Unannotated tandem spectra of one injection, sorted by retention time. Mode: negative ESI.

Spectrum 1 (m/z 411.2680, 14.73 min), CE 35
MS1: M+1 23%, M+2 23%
78.9184 / 100, 153.9105 / 47, 202.7659 / 51, 335.9363 / 52, 350.8356 / 51
374.3601 / 47, 394.8521 / 56

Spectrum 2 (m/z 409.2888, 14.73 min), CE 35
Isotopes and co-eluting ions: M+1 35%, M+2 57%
72.4326 / 15, 82.1335 / 14, 83.6365 / 15, 87.2547 / 16, 98.7413 / 16
147.2857 / 17, 147.2931 / 25, 147.3035 / 31, 147.3123 / 77, 147.3219 / 32
147.3306 / 29, 147.3395 / 21, 147.3571 / 16, 170.9264 / 19, 173.3999 / 30
173.4089 / 100, 177.9381 / 17, 211.8292 / 16, 291.5312 / 17

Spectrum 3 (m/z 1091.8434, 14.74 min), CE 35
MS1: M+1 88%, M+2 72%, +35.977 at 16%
120.0361 / 75, 122.1191 / 66, 164.9432 / 96, 239.8952 / 90, 243.0389 / 88
370.7108 / 87, 501.5197 / 100

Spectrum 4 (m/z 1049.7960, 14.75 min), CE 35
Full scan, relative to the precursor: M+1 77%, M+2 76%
101.9307 / 43, 106.9970 / 47, 119.1456 / 46, 122.8430 / 52, 367.9857 / 79
534.9525 / 82, 911.8366 / 100

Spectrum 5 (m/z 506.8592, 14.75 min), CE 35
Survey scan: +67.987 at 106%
84.9697 / 30, 87.9879 / 31, 91.1146 / 36, 122.0324 / 38, 145.1287 / 32
154.1943 / 31, 166.9236 / 100, 174.9552 / 67, 234.9111 / 33, 302.8974 / 39
392.2773 / 39, 412.8589 / 32, 447.8469 / 32, 489.6782 / 34

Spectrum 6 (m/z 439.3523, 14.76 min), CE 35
119.9967 / 38, 138.9288 / 41, 147.9271 / 40, 166.9230 / 100, 174.9552 / 42
255.7262 / 44

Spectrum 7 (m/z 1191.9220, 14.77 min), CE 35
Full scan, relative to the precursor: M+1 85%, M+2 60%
132.0822 / 5, 173.1081 / 5, 344.1436 / 6, 381.9476 / 7, 471.9256 / 7
472.4529 / 6, 997.7902 / 26, 1013.8195 / 99, 1055.8649 / 100, 1065.0049 / 7

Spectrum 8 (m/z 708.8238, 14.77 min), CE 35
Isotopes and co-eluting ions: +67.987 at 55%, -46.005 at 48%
164.9274 / 100, 174.9557 / 95, 368.8889 / 87, 462.5359 / 52, 514.8796 / 47

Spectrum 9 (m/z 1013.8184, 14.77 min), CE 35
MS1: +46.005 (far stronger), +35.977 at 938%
105.9647 / 43, 141.1609 / 54, 160.0001 / 64, 180.1478 / 68, 198.2006 / 64
204.0124 / 62, 261.1588 / 68, 296.8973 / 73, 493.4738 / 76, 526.6937 / 77
609.0223 / 82, 661.7300 / 86, 802.6317 / 100

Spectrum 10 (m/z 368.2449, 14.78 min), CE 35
183.8999 / 30, 220.8122 / 27, 224.0764 / 47, 251.9974 / 27, 268.0667 / 32
296.0969 / 69, 314.1422 / 27, 324.0915 / 100

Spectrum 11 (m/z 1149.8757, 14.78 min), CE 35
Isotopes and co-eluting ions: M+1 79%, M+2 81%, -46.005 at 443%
122.1376 / 4, 223.1269 / 6, 228.8038 / 6, 480.9441 / 8, 507.8705 / 8
676.7667 / 7, 998.7867 / 18, 1013.8250 / 9, 1014.8215 / 100

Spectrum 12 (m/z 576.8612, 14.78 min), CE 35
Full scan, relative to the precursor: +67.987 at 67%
99.9231 / 14, 103.9019 / 13, 115.0164 / 11, 116.1231 / 12, 122.0503 / 11
142.0782 / 15, 173.0845 / 17, 174.9551 / 65, 255.7800 / 13, 302.7263 / 14
304.9122 / 100, 372.8994 / 14, 387.0983 / 13, 492.1722 / 15, 515.4493 / 13

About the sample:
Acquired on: Obitrap ID-X Tribrid
Study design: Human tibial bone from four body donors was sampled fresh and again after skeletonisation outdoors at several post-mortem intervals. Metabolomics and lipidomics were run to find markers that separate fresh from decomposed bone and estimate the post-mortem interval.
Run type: pooled QC
Method: HILIC, negative ESI, metabolomics
This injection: material: Bone
Title: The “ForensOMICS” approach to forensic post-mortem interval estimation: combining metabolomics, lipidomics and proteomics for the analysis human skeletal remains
